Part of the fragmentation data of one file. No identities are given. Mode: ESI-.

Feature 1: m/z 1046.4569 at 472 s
78.9588 = 166; 86.0330 = 29; 96.9698 = 491; 123.8770 = 32; 153.9191 = 32; 176.9361 = 66; 194.9460 = 52; 198.9176 = 582; 216.9286 = 999; 279.1015 = 31

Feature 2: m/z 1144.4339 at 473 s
96.9696 = 342; 176.9361 = 45; 198.9183 = 590; 216.9086 = 37; 216.9286 = 999; 258.0315 = 29; 258.0590 = 27; 314.9055 = 133; 407.0633 = 28; 510.3592 = 26; 690.9442 = 29; 694.2007 = 26; 769.8232 = 28; 926.6797 = 26

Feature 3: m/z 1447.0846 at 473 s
105.8822 = 62; 154.0877 = 55; 255.2330 = 386; 281.2490 = 999; 282.2527 = 257; 322.7130 = 74; 653.5041 = 67; 681.7726 = 73; 690.4491 = 65; 704.1847 = 70; 747.5197 = 563; 748.5235 = 454; 1341.6117 = 77; 1346.6154 = 75

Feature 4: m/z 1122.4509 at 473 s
78.9587 = 403; 96.9696 = 999; 120.9461 = 48; 176.9362 = 399; 194.9467 = 379; 202.1929 = 59; 202.2120 = 50; 216.9283 = 60; 493.6859 = 59; 828.5175 = 310

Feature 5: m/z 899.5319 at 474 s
78.9588 = 268; 96.9696 = 999; 152.9960 = 33; 176.9354 = 98; 241.0115 = 205; 295.2644 = 166; 305.2491 = 155; 352.7567 = 32; 364.8118 = 35; 431.2582 = 57; 462.7563 = 37; 593.3082 = 39; 689.5616 = 120; 801.5575 = 184

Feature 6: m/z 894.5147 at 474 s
63.9081 = 33; 78.9587 = 168; 96.9696 = 999; 120.9057 = 39; 130.0984 = 46; 176.9361 = 223; 194.9467 = 195; 473.8488 = 47; 497.5437 = 45

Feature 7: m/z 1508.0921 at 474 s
109.5814 = 57; 141.3438 = 63; 193.8629 = 67; 196.3584 = 75; 253.2173 = 999; 254.2201 = 108; 255.2328 = 470; 649.7877 = 80; 716.5240 = 529; 717.5283 = 366

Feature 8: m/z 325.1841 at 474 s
63.9758 = 13; 110.8804 = 18; 183.0116 = 26; 302.0467 = 17; 325.1844 = 999

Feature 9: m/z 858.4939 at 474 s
78.9587 = 113; 140.9809 = 72; 152.9958 = 518; 200.0896 = 82; 228.7544 = 79; 253.2167 = 180; 281.2516 = 89; 283.2642 = 999; 305.2497 = 92; 419.2568 = 319; 631.4661 = 92; 673.4808 = 493; 760.5192 = 133; 813.7418 = 90

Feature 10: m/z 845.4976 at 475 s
78.9587 = 36; 96.9600 = 35; 112.9856 = 83; 152.9958 = 61; 171.0066 = 21; 241.0128 = 146; 253.2177 = 128; 255.2329 = 337; 281.2488 = 999; 283.2630 = 27; 305.2490 = 467; 377.2461 = 265; 539.3025 = 27; 747.5209 = 530

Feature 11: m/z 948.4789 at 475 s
75.0503 = 51; 78.9588 = 336; 96.9698 = 887; 198.9180 = 999; 216.9290 = 722; 217.8874 = 55; 231.0150 = 55; 407.8220 = 58; 472.9565 = 65; 605.6502 = 68

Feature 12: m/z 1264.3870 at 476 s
113.9636 = 98; 182.7756 = 98; 198.9184 = 111; 216.9293 = 199; 300.8656 = 717; 318.8771 = 999; 336.8865 = 773; 355.2248 = 119; 489.0529 = 112; 679.7531 = 119; 1199.8970 = 122

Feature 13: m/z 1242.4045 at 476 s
96.9696 = 177; 118.9274 = 38; 198.9177 = 368; 216.9287 = 999; 314.9044 = 181; 320.8255 = 38; 492.5738 = 42; 616.3097 = 46; 752.1593 = 46; 849.8789 = 54

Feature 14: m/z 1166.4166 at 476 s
140.1021 = 160; 154.8092 = 171; 198.9186 = 203; 216.9288 = 413; 247.7356 = 178; 300.8659 = 999; 318.8759 = 940; 336.8892 = 362; 1045.1562 = 253

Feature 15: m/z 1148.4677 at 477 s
96.9696 = 999; 132.0862 = 84; 176.9364 = 372; 194.9464 = 607; 274.2908 = 79; 275.1984 = 71; 493.3403 = 76; 854.5343 = 468

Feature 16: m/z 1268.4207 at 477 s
96.9695 = 266; 194.9476 = 59; 198.9182 = 434; 216.9286 = 999; 310.1790 = 44; 314.9064 = 185; 747.5101 = 52; 817.4125 = 49; 959.6143 = 57

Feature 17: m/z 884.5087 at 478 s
66.9392 = 108; 78.9588 = 167; 123.0923 = 136; 152.9960 = 765; 180.0601 = 147; 255.2326 = 165; 281.2491 = 819; 283.2647 = 887; 288.9339 = 144; 534.8849 = 161; 615.8123 = 180; 699.5004 = 999

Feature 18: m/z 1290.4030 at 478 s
96.9694 = 94; 198.9184 = 286; 216.9288 = 483; 300.8662 = 742; 318.8777 = 999; 336.8881 = 754; 388.8983 = 83; 619.3221 = 82; 724.2614 = 91; 1235.3638 = 95; 1258.1283 = 84

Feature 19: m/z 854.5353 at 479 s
78.9588 = 306; 96.9696 = 999; 253.2172 = 13; 281.2490 = 15

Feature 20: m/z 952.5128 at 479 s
78.9587 = 258; 96.9696 = 999; 176.9361 = 168; 194.9467 = 127; 253.2171 = 12; 854.5358 = 30

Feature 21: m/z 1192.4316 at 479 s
96.9696 = 140; 198.9168 = 271; 216.9278 = 155; 300.8660 = 999; 318.8763 = 521; 336.8877 = 502; 468.1841 = 94; 591.7341 = 99; 876.0834 = 89

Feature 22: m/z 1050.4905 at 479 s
78.9588 = 324; 96.9696 = 999; 176.9360 = 244; 194.9466 = 272; 253.2175 = 10; 854.5359 = 145; 855.5280 = 12

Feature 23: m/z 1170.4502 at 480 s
96.9697 = 284; 176.9358 = 31; 194.9466 = 26; 198.9181 = 448; 216.9285 = 999; 268.9026 = 18; 296.8921 = 20; 314.9065 = 126; 415.3790 = 17; 597.1583 = 19; 684.4483 = 18; 876.3746 = 18; 1133.5253 = 19

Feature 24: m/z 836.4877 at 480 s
78.9587 = 35; 96.9698 = 29; 140.0117 = 36; 152.9960 = 105; 241.0116 = 25; 255.2333 = 503; 259.2437 = 82; 283.2649 = 130; 303.2333 = 999; 309.2791 = 26; 419.2558 = 31; 452.2785 = 41; 738.5093 = 326; 739.5114 = 24

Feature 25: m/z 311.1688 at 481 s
126.1148 = 7; 183.0125 = 16; 246.1247 = 9; 311.1692 = 999

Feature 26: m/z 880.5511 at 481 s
78.9588 = 285; 96.9697 = 999; 98.9047 = 30; 122.9615 = 32; 188.9695 = 32; 334.8368 = 31; 480.0216 = 37; 538.8851 = 33; 806.8880 = 46

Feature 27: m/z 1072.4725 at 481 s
78.9587 = 205; 96.9696 = 502; 112.0001 = 24; 149.1270 = 23; 176.9365 = 40; 198.9181 = 644; 216.9285 = 999; 314.9051 = 33; 494.8192 = 25; 525.9619 = 30; 661.0138 = 26; 837.3265 = 28

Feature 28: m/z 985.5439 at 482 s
96.9600 = 250; 152.9954 = 93; 234.1996 = 61; 241.0117 = 248; 283.2642 = 457; 297.6725 = 55; 305.2496 = 346; 347.9380 = 57; 384.9916 = 65; 419.2542 = 96; 568.0101 = 72; 588.6987 = 65; 732.2476 = 76; 887.5712 = 999

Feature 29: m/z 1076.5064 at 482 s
78.9588 = 469; 87.8802 = 51; 96.9695 = 999; 176.9362 = 252; 194.9464 = 165; 303.2313 = 69; 318.8784 = 51; 331.8979 = 45; 341.3824 = 41; 367.7829 = 42; 392.8114 = 43; 880.5526 = 203; 962.3352 = 44; 966.0570 = 50

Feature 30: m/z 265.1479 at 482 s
80.4268 = 11; 91.3167 = 55; 96.9602 = 298; 170.8272 = 11; 211.4291 = 11; 265.1482 = 999

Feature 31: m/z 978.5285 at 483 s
78.9588 = 248; 96.9697 = 999; 139.1046 = 23; 176.9358 = 128; 194.9467 = 103; 414.4190 = 26; 430.3589 = 24; 762.6060 = 30

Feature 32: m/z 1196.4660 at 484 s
96.9695 = 367; 103.8942 = 54; 120.0440 = 62; 198.9179 = 608; 216.9286 = 999; 305.2682 = 65; 619.2699 = 68; 676.7225 = 82

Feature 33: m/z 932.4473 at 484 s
78.9588 = 97; 96.9697 = 352; 192.0694 = 55; 198.9178 = 226; 216.9284 = 213; 226.1054 = 65; 235.2879 = 52; 253.2172 = 999; 279.2340 = 56; 281.2484 = 741; 702.7599 = 64; 714.5125 = 500; 724.1863 = 66; 834.4710 = 240

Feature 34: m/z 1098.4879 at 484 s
78.1023 = 56; 78.9588 = 118; 96.9694 = 471; 180.1504 = 54; 198.9183 = 688; 212.0113 = 66; 216.9286 = 999

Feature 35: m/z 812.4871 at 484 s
78.9588 = 101; 96.9696 = 46; 140.0118 = 34; 152.9960 = 197; 196.0385 = 28; 253.2175 = 799; 281.2487 = 999; 282.2526 = 30; 307.2645 = 172; 309.2802 = 72; 417.2405 = 73; 443.2560 = 51; 714.5096 = 258; 725.5128 = 110

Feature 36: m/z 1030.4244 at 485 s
78.9585 = 251; 96.9697 = 170; 108.9227 = 150; 194.7825 = 160; 198.9183 = 239; 216.9291 = 999; 253.2174 = 846; 281.2489 = 980; 343.1922 = 237; 789.4279 = 253; 834.4721 = 699; 958.5639 = 251

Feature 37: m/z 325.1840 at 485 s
105.8851 = 9; 105.8989 = 7; 107.9993 = 7; 183.0118 = 16; 247.2458 = 8; 325.1845 = 999

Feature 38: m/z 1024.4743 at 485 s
78.9589 = 151; 96.9697 = 999; 108.9638 = 57; 133.0335 = 61; 176.9360 = 130; 194.9469 = 255; 196.1176 = 60; 312.6835 = 64; 518.2269 = 80

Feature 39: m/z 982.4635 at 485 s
78.9586 = 140; 96.9696 = 429; 104.8584 = 112; 155.1931 = 93; 205.0960 = 116; 281.2480 = 405; 303.2328 = 999; 499.9851 = 116; 764.5311 = 679; 862.5662 = 166; 884.4799 = 115

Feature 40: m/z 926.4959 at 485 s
78.9587 = 306; 96.9697 = 999; 101.0945 = 44; 174.0466 = 44; 176.9362 = 179; 194.9466 = 70; 651.3636 = 49

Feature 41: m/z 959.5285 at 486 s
96.9602 = 255; 241.0139 = 144; 279.2330 = 274; 283.2652 = 210; 294.0136 = 119; 457.8799 = 158; 498.9790 = 122; 541.5520 = 138; 542.1066 = 114; 861.5528 = 999

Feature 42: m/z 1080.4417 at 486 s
96.9699 = 175; 109.8869 = 114; 151.8053 = 116; 198.9185 = 508; 199.9413 = 136; 216.9281 = 577; 281.2492 = 221; 303.2331 = 999; 495.4578 = 111; 764.5260 = 451; 862.5587 = 622; 884.4866 = 643; 924.4602 = 130; 976.5704 = 144

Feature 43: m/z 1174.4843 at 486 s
96.9696 = 999; 194.9471 = 390; 206.0396 = 118; 231.9148 = 128; 540.8647 = 129; 551.2894 = 132; 556.2634 = 130; 772.2428 = 119; 786.8466 = 139; 865.3321 = 127; 880.5516 = 260

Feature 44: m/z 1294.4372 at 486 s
96.9700 = 129; 177.1857 = 109; 198.9179 = 246; 208.9851 = 128; 216.9284 = 999; 313.0082 = 123; 314.9060 = 160; 657.2432 = 118; 1040.5184 = 143

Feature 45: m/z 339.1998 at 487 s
55.9359 = 20; 183.0133 = 29; 259.1382 = 22; 339.2002 = 999

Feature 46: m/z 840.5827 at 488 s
61.9435 = 201; 216.8115 = 280; 220.0698 = 244; 247.7921 = 268; 275.2982 = 270; 281.2502 = 533; 291.2340 = 999; 305.2500 = 458; 328.7769 = 225; 396.7642 = 271; 532.1372 = 283; 540.8961 = 276; 564.6488 = 361; 780.5463 = 314

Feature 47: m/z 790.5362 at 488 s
78.9585 = 44; 133.9237 = 49; 241.2182 = 187; 253.2182 = 347; 255.2348 = 51; 269.2495 = 106; 281.2489 = 863; 329.2494 = 999; 638.8757 = 67; 730.5422 = 67; 790.5394 = 86

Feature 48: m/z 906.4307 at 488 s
78.9588 = 104; 96.9697 = 312; 216.9294 = 88; 253.2177 = 999; 255.2331 = 270; 688.5051 = 197

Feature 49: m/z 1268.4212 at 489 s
96.9694 = 291; 107.0507 = 67; 198.9178 = 530; 216.9290 = 999; 326.7560 = 74; 587.7633 = 79; 617.6036 = 83; 835.6020 = 77; 1031.7498 = 82

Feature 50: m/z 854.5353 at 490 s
78.9587 = 281; 96.9696 = 999; 279.2328 = 15

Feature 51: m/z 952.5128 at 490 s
76.9776 = 11; 78.9587 = 287; 95.9186 = 13; 96.9696 = 999; 141.0975 = 12; 176.9362 = 180; 194.9465 = 128; 498.0382 = 16; 837.8494 = 13; 854.5321 = 49; 866.2764 = 14; 899.1388 = 15

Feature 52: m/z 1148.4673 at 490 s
80.0244 = 90; 96.9695 = 999; 176.9350 = 109; 194.9464 = 230; 201.8109 = 87; 608.3787 = 105; 641.5984 = 120; 854.5338 = 218; 1007.9067 = 108

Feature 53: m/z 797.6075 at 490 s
168.0429 = 34; 224.0694 = 16; 241.2174 = 387; 288.2928 = 999; 289.2957 = 14; 466.2952 = 36; 535.6612 = 10; 737.5865 = 207

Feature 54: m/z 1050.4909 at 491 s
78.9587 = 446; 96.9696 = 999; 176.9359 = 252; 194.9465 = 236; 229.9861 = 26; 467.2805 = 22; 616.4820 = 26; 854.5337 = 137

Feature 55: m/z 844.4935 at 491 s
59.0131 = 28; 78.9588 = 123; 96.9697 = 185; 122.8659 = 30; 195.0616 = 30; 283.2433 = 518; 310.1386 = 31; 327.2334 = 999; 418.2707 = 64; 436.2848 = 377; 724.0707 = 34; 746.5186 = 462; 747.5240 = 48

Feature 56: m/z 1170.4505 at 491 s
96.9698 = 263; 117.1325 = 39; 158.9078 = 38; 176.9353 = 41; 198.9182 = 590; 216.9286 = 999; 248.7202 = 41; 314.9068 = 69; 337.3626 = 46; 410.7789 = 51; 498.5909 = 45; 647.0486 = 49

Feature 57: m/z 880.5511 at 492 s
78.9588 = 250; 81.9184 = 14; 96.9696 = 999; 209.0322 = 12; 336.4137 = 14; 396.3818 = 13

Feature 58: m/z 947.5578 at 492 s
78.9587 = 304; 96.9696 = 999; 123.9336 = 34; 166.0151 = 38; 176.9361 = 170; 194.9467 = 72; 506.4121 = 37; 842.1192 = 41

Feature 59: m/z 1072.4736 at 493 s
78.9586 = 110; 96.9696 = 393; 105.9594 = 65; 179.9445 = 82; 198.9174 = 552; 216.9283 = 999; 955.3182 = 74

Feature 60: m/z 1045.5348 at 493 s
78.9586 = 439; 79.8751 = 55; 96.9697 = 999; 176.9360 = 360; 194.9467 = 406; 337.3313 = 76; 645.4146 = 84; 849.5905 = 96; 884.8079 = 75

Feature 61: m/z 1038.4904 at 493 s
78.9587 = 240; 96.9697 = 999; 142.1267 = 41; 176.9365 = 212; 194.9471 = 99; 308.2312 = 43; 353.0548 = 43; 366.1432 = 42; 396.2559 = 47; 466.6881 = 53; 842.5415 = 75; 862.2687 = 52

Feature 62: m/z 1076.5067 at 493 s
78.9588 = 364; 90.9219 = 23; 96.9696 = 999; 119.9352 = 26; 176.9364 = 201; 194.9466 = 242; 236.2626 = 27; 455.5319 = 25; 547.2440 = 31; 880.5523 = 127

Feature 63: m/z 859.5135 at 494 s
87.0270 = 27; 96.9601 = 124; 152.9958 = 102; 183.1923 = 30; 255.2328 = 403; 255.7262 = 28; 269.2473 = 191; 281.2196 = 42; 281.2487 = 563; 295.2644 = 999; 498.1811 = 28; 684.7551 = 28; 761.5377 = 661; 762.5547 = 34

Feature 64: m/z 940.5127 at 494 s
78.9589 = 305; 96.9697 = 999; 176.9361 = 229; 194.9468 = 173; 216.9019 = 32; 430.3736 = 35; 432.7482 = 37; 572.5457 = 37; 580.1177 = 41; 601.3739 = 43; 628.0148 = 35; 695.8542 = 39; 711.0031 = 36; 728.5291 = 34

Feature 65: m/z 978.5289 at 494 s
78.0607 = 22; 78.9587 = 302; 96.9696 = 999; 153.2021 = 21; 176.9364 = 199; 194.9465 = 106; 336.1996 = 22; 540.4118 = 21; 578.3461 = 25; 610.7228 = 24; 880.5611 = 27

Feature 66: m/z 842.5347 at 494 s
78.9588 = 273; 96.9696 = 999; 110.0498 = 13; 223.0343 = 14; 399.9676 = 17; 693.5765 = 16

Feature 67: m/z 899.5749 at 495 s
96.9599 = 430; 152.9960 = 168; 223.0015 = 63; 241.0126 = 456; 281.2488 = 757; 283.2650 = 730; 297.0377 = 86; 307.2614 = 59; 309.2802 = 690; 317.2499 = 586; 419.2575 = 92; 801.5673 = 469; 899.5700 = 999

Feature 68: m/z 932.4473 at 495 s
78.9588 = 87; 90.8621 = 97; 96.9695 = 584; 123.9935 = 87; 246.1143 = 89; 253.2178 = 999; 255.2339 = 165; 279.2342 = 644; 281.2478 = 393; 283.2673 = 140; 605.2416 = 99; 714.5087 = 700; 834.4711 = 185

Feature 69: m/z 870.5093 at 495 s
84.0548 = 62; 96.9693 = 91; 188.8489 = 65; 279.7111 = 84; 283.2431 = 333; 327.2335 = 999; 444.2876 = 153; 462.3004 = 159; 772.5297 = 556

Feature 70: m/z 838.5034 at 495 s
78.9587 = 87; 96.9697 = 78; 152.9959 = 92; 253.2171 = 24; 279.2332 = 999; 280.2352 = 27; 281.2484 = 399; 305.2482 = 28; 307.2654 = 55; 309.2816 = 98; 335.2957 = 62; 478.2888 = 20; 740.5292 = 273; 751.5259 = 65

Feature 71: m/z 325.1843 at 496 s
183.0124 = 34; 185.9019 = 7; 325.1845 = 999

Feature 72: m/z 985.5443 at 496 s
78.9587 = 28; 87.8773 = 27; 96.9600 = 289; 152.9958 = 147; 208.8338 = 27; 223.0020 = 36; 241.0117 = 311; 283.2640 = 367; 305.2488 = 414; 419.2561 = 119; 581.3104 = 100; 721.3466 = 27; 887.5700 = 999; 888.5795 = 30

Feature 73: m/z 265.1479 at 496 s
96.9601 = 294; 106.0591 = 8; 265.1482 = 999

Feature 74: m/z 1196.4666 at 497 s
85.0444 = 114; 96.9695 = 200; 114.1062 = 124; 160.9788 = 134; 198.9180 = 553; 216.9284 = 999; 314.9034 = 236; 426.7885 = 169; 504.1996 = 154; 536.3707 = 149; 590.8036 = 149

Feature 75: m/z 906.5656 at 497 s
74.8955 = 39; 78.9589 = 381; 96.9696 = 999; 105.8526 = 44; 169.1213 = 41; 184.1257 = 45; 639.3185 = 45; 806.7878 = 54

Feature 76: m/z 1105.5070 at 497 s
78.9587 = 22; 88.9050 = 13; 152.9962 = 67; 182.2049 = 13; 223.0008 = 25; 241.0125 = 158; 283.2634 = 208; 297.0377 = 22; 305.2489 = 267; 419.2586 = 101; 581.3095 = 60; 771.7794 = 13; 887.5694 = 999; 888.5621 = 15

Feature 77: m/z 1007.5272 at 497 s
78.9589 = 84; 96.9697 = 42; 152.9957 = 114; 206.0072 = 24; 223.0017 = 50; 241.0122 = 306; 283.2643 = 481; 297.0374 = 28; 305.2487 = 527; 419.2579 = 104; 581.3091 = 83; 770.7214 = 25; 887.5695 = 999; 888.5736 = 51

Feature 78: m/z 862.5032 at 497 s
86.9226 = 80; 192.8295 = 66; 279.2332 = 92; 281.2482 = 359; 303.2336 = 999; 452.0044 = 88; 500.8344 = 78; 528.8448 = 85; 721.7654 = 83; 764.5263 = 292

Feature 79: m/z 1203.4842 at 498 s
90.8977 = 32; 112.9109 = 26; 241.0120 = 98; 258.0164 = 33; 283.2641 = 130; 305.2497 = 146; 367.9638 = 32; 501.5918 = 34; 581.3085 = 52; 626.3284 = 31; 887.5682 = 999

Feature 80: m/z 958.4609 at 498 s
78.9588 = 105; 96.9696 = 184; 135.1477 = 106; 166.1157 = 106; 194.1287 = 94; 279.2326 = 999; 281.2484 = 440; 590.5130 = 108; 664.5908 = 106; 740.5280 = 525; 860.4913 = 142; 919.2878 = 105

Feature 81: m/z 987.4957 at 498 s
96.9602 = 407; 116.9286 = 116; 179.8929 = 94; 180.9006 = 80; 241.0123 = 215; 283.2641 = 233; 284.2678 = 114; 305.2482 = 324; 306.2520 = 261; 485.1393 = 95; 888.5722 = 317; 889.5743 = 999; 969.4924 = 206; 987.5037 = 356

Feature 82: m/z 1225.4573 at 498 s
223.0010 = 49; 241.0121 = 145; 283.2642 = 188; 305.2485 = 210; 541.8514 = 46; 578.8772 = 42; 581.3092 = 50; 710.2444 = 40; 887.5694 = 999; 1047.3511 = 46

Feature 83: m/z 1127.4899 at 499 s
108.0424 = 75; 189.8436 = 66; 195.0677 = 70; 241.0125 = 117; 259.3040 = 61; 283.2647 = 371; 305.2493 = 381; 397.2414 = 76; 474.4419 = 65; 497.1783 = 65; 516.5624 = 67; 887.5700 = 999

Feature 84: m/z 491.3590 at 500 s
52.6436 = 119; 55.2704 = 167; 59.6561 = 155; 61.6517 = 129; 73.8342 = 126; 88.8448 = 141; 91.3160 = 147; 92.2790 = 165; 95.9095 = 153; 154.3935 = 177; 224.7283 = 138; 243.4506 = 182; 473.1889 = 999

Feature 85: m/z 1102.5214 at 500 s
78.9589 = 293; 96.9694 = 999; 176.9372 = 138; 458.8506 = 178; 837.3216 = 183; 906.5676 = 204; 1099.9965 = 175

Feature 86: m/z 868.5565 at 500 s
78.9587 = 270; 96.9696 = 999; 113.9886 = 53; 193.1733 = 57; 369.1940 = 62; 508.8228 = 65; 522.1993 = 62; 640.9894 = 59; 840.0866 = 61

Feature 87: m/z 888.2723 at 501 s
78.9587 = 178; 96.9696 = 58; 152.9959 = 280; 223.0016 = 166; 241.0122 = 717; 259.0226 = 58; 283.2645 = 979; 284.2679 = 219; 297.0383 = 88; 305.2490 = 999; 306.2522 = 250; 419.2573 = 191; 581.3105 = 151; 582.3143 = 65

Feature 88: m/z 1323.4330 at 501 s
241.0123 = 92; 283.2647 = 74; 305.2491 = 200; 788.3102 = 66; 878.7403 = 70; 887.5721 = 999

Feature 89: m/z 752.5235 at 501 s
65.9990 = 46; 121.9044 = 55; 262.1512 = 54; 267.2326 = 63; 281.2487 = 388; 291.2336 = 999; 305.2495 = 207; 445.1664 = 56; 666.4453 = 59

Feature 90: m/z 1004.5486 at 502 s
78.9587 = 352; 96.9695 = 999; 176.9364 = 133; 194.9472 = 125; 234.1215 = 91; 472.3730 = 98; 501.0220 = 110; 585.4755 = 112; 650.5016 = 110; 793.2841 = 112

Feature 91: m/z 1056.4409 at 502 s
216.9275 = 999; 279.2332 = 430; 281.2496 = 448; 547.5674 = 255; 740.5308 = 366; 838.5524 = 549; 860.4943 = 516; 897.9570 = 277

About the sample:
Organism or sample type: Homo sapiens
Instrument: Thermo Q Exactive Orbitrap
Strain: LNCaP AI
Extract: butanol-methanol (1:1)
Material: LNCaP AI cells
Method: negative polarity, reversed-phase C18
Run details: chromatography: Reversed phase; Acquity CSH C18 (100 x 2.1mm, 1.7um)
Project: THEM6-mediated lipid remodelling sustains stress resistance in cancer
